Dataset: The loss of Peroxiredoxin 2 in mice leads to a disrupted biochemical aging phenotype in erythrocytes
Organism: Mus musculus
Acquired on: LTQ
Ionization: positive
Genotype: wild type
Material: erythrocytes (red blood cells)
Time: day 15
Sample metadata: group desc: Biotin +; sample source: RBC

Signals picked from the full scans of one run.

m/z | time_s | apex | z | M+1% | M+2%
930.5 | 343 | 1.8e4 | - | - | -
862.6 | 343 | 1.6e4 | 1 | 63 | -
509.3 | 343 | 1.4e4 | - | - | -
716.5 | 343 | 1.4e4 | - | - | -
306.5 | 343 | 1.3e4 | - | - | -
857.8 | 343 | 1.3e4 | - | - | -
677.6 | 343 | 1.3e4 | - | - | -
914.6 | 343 | 1.2e4 | - | - | -
253.3 | 343 | 1.1e4 | - | - | -
592.3 | 343 | 1.1e4 | - | - | -
921.8 | 343 | 9.6e3 | - | - | -
334.2 | 343 | 9.2e3 | - | - | -
438.4 | 343 | 8.6e3 | - | - | -
384.3 | 343 | 5.7e4 | - | - | -
817.5 | 343 | 4.6e4 | - | - | -
751.5 | 343 | 2.9e4 | - | - | -
294.2 | 343 | 1.4e4 | - | - | -
214.2 | 343 | 1.1e4 | - | - | -
191.2 | 343 | 1.1e4 | - | - | -
561.4 | 343 | 9.7e3 | - | - | -
811.2 | 344 | 7.2e4 | - | - | -
310.5 | 344 | 3.8e4 | - | - | -
819.4 | 344 | 2.2e4 | - | - | -
628.6 | 344 | 2.0e4 | - | - | -
803.7 | 344 | 1.8e4 | - | - | -
232.1 | 344 | 1.8e4 | - | - | -
339.3 | 344 | 1.8e4 | - | - | -
721.6 | 344 | 1.8e4 | - | - | -
530.5 | 344 | 1.5e4 | - | - | -
519.5 | 344 | 1.3e4 | - | - | -
632.2 | 344 | 1.3e4 | - | - | -
703.5 | 344 | 1.1e4 | - | - | -
587.6 | 344 | 1.0e4 | - | - | -
593.2 | 344 | 1.0e4 | - | - | -
914.3 | 344 | 7.5e3 | - | - | -
584.4 | 344 | 2.8e4 | - | - | -
771.7 | 344 | 2.6e4 | - | - | -
383.6 | 344 | 1.9e4 | - | - | -
673.4 | 344 | 1.0e4 | - | - | -
145.2 | 344 | 8.2e3 | - | - | -
399.2 | 344 | 4.3e4 | 1 | 37 | -
540.3 | 344 | 3.5e4 | - | - | -
589.9 | 344 | 3.0e4 | - | - | -
801.6 | 344 | 2.4e4 | - | - | -
553.5 | 344 | 1.8e4 | - | - | -
428.1 | 344 | 1.8e4 | - | - | -
194.2 | 344 | 8.7e3 | - | - | -
263.2 | 344 | 8.5e3 | - | - | -
250.2 | 344 | 8.1e3 | - | - | -
818.4 | 345 | 5.5e4 | - | - | -
496.3 | 345 | 4.9e4 | 1 | 25 | -
390.5 | 345 | 4.4e4 | - | - | -
780.5 | 345 | 3.7e4 | - | - | -
398.4 | 345 | 3.4e4 | - | - | -
457.4 | 345 | 3.2e4 | - | - | -
802.7 | 345 | 2.8e4 | - | - | -
312.4 | 345 | 1.5e4 | - | - | -
504.3 | 345 | 1.5e4 | - | - | -
591.4 | 345 | 1.3e4 | - | - | -
295.3 | 345 | 1.2e4 | - | - | -
778.3 | 345 | 1.2e4 | - | - | -
443.3 | 345 | 1.0e4 | - | - | -
664.1 | 345 | 4.8e4 | - | - | -
452.3 | 345 | 3.7e4 | - | - | -
798.5 | 345 | 2.9e4 | - | - | -
650.4 | 345 | 2.1e4 | - | - | -
563.4 | 345 | 1.8e4 | - | - | -
721.4 | 345 | 1.8e4 | - | - | -
239.2 | 345 | 1.6e4 | - | - | -
461.6 | 345 | 1.3e4 | - | - | -
729.7 | 345 | 1.2e4 | - | - | -
408.3 | 346 | 5.5e4 | - | - | -
413.3 | 346 | 3.9e4 | - | - | -
717.7 | 346 | 3.1e4 | - | - | -
830.8 | 346 | 2.5e4 | - | - | -
852.4 | 346 | 1.8e4 | - | - | -
449.3 | 346 | 1.6e4 | - | - | -
746.2 | 346 | 1.3e4 | - | - | -
686.4 | 346 | 1.2e4 | - | - | -
865.6 | 346 | 8.9e3 | - | - | -
360.3 | 346 | 6.8e4 | - | - | -
364.2 | 346 | 3.0e4 | - | - | -
349.3 | 346 | 2.2e4 | - | - | -
228.2 | 346 | 2.1e4 | - | - | -
565.6 | 346 | 1.6e4 | - | - | -
657.9 | 346 | 8.1e3 | - | - | -
840.6 | 346 | 6.7e4 | - | - | -
841.9 | 346 | 4.1e4 | - | - | -
445.3 | 346 | 3.3e4 | 1 | 38 | -
320.2 | 346 | 2.6e4 | - | - | -
842.5 | 346 | 2.6e4 | 1 | 64 | -
800.5 | 346 | 2.4e4 | - | - | -
273.1 | 346 | 2.1e4 | - | - | -
365.3 | 346 | 2.0e4 | - | - | -
777.1 | 346 | 2.0e4 | - | - | -
755.4 | 346 | 1.8e4 | - | - | -
875.7 | 346 | 1.6e4 | - | - | -
290.2 | 346 | 1.4e4 | - | - | -
294.3 | 346 | 1.4e4 | - | - | -
424.1 | 346 | 1.3e4 | - | - | -
